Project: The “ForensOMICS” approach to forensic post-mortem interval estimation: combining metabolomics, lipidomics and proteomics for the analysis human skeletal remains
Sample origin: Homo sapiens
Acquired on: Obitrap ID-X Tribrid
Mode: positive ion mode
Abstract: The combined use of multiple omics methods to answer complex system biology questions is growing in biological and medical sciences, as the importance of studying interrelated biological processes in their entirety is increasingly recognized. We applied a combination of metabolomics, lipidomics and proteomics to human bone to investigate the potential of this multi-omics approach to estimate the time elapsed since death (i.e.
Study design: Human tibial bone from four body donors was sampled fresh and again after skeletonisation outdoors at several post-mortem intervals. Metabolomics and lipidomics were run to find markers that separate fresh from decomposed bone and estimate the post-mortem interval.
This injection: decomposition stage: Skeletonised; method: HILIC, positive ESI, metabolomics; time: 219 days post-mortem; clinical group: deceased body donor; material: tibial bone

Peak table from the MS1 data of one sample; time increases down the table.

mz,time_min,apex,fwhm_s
173.4601,13.40,4.0e4,3
284.2060,13.46,4.9e4,38
494.8109,13.51,8.2e4,6
303.8830,13.51,7.9e4,8
471.7949,13.51,5.6e4,6
226.8904,13.52,5.7e4,33
288.9211,13.53,8.0e4,27
294.8777,13.56,4.5e4,9
220.9340,13.57,9.7e4,21
356.8483,13.57,5.0e4,7
418.8795,13.57,4.5e4,7
204.9085,13.57,4.1e4,34
222.9190,13.58,3.8e4,25
125.9882,13.64,1.7e5,19
185.0228,13.64,5.3e4,21
604.7898,13.65,2.7e5,10
385.9018,13.65,2.6e5,13
412.8624,13.65,2.6e5,22
144.9916,13.65,9.5e4,14
112.9781,13.65,8.8e4,17
461.8023,13.65,8.4e4,18
578.7904,13.65,7.3e4,13
492.8429,13.65,6.9e4,9
478.8253,13.65,6.0e4,6
218.9099,13.65,5.9e4,9
610.7465,13.65,5.8e4,13
380.8963,13.65,4.8e4,9
350.8313,13.65,4.2e4,10
458.8552,13.65,4.2e4,14
498.7995,13.65,4.0e4,14
515.8589,13.65,3.7e4,9
126.9892,13.66,2.0e5,15
273.9540,13.66,1.2e5,15
250.9381,13.66,9.6e4,15
129.9809,13.66,8.9e4,15
259.9365,13.66,5.8e4,13
864.7041,13.66,3.9e4,8
348.8677,13.66,3.9e4,12
102.9699,13.67,9.8e4,18
236.9204,13.67,4.3e4,15
162.0070,13.68,5.7e4,23
325.9157,13.68,4.4e4,26
610.8066,13.68,3.9e4,26
542.8195,13.69,1.7e5,15
129.9787,13.69,1.3e5,16
448.8334,13.69,1.2e5,14
734.7473,13.69,1.1e5,10
307.9052,13.69,9.0e4,34
672.7770,13.69,7.8e4,14
316.9133,13.69,6.2e4,25
391.8582,13.69,6.2e4,22
239.9659,13.69,5.3e4,35
480.7892,13.69,5.2e4,14
740.7036,13.69,3.7e4,13
168.0157,13.70,8.2e4,14
318.8754,13.70,6.3e4,18
144.9998,13.70,4.9e4,23
127.9819,13.70,4.5e4,17
521.8152,13.70,4.2e4,14
708.7479,13.70,4.2e4,10
802.7343,13.71,5.4e4,13
284.8893,13.71,3.7e4,26
275.8868,13.72,8.7e4,26
591.7594,13.72,4.3e4,15
118.0859,13.72,1.9e5,4
405.8449,13.72,5.4e4,17
215.9204,13.72,4.4e4,13
130.1587,13.79,2.3e5,33
516.8202,13.79,6.9e4,26
177.9477,13.79,5.7e4,32
418.8188,13.79,4.5e4,32
548.7763,13.80,3.8e4,26
726.0204,13.84,6.2e4,28
529.7891,13.87,3.9e4,32
480.8493,13.88,7.5e4,34
386.8635,13.88,6.8e4,39
300.9147,13.88,4.1e4,40
329.8871,13.89,4.2e4,65
118.0859,13.93,1.8e5,10
125.9830,14.01,4.2e4,4
127.0579,14.14,7.2e4,89
689.9914,14.14,3.7e4,6
124.0866,14.24,1.2e5,2
118.0859,14.26,2.1e5,35
130.1586,14.26,2.0e5,6
494.8107,14.27,6.8e4,2
579.9263,14.27,4.5e4,2
471.7952,14.27,3.8e4,3
494.8107,14.35,4.0e4,2
494.8109,14.63,4.7e4,4
141.9582,14.68,2.5e5,2
494.8106,14.68,1.1e5,2
303.8829,14.68,8.1e4,2
121.9658,14.68,8.1e4,5
182.9847,14.68,7.5e4,3
471.7949,14.68,6.1e4,4
113.9633,14.68,5.7e4,2
159.9688,14.68,3.9e4,2
124.0866,14.80,3.7e4,2
141.9582,14.81,1.9e5,2
182.9846,14.81,7.5e4,2
113.9633,14.81,4.1e4,5
141.9582,14.91,2.7e5,2
182.9846,14.91,1.2e5,2
159.9687,14.91,6.8e4,2
113.9633,14.91,4.8e4,2
200.9718,14.91,4.7e4,4
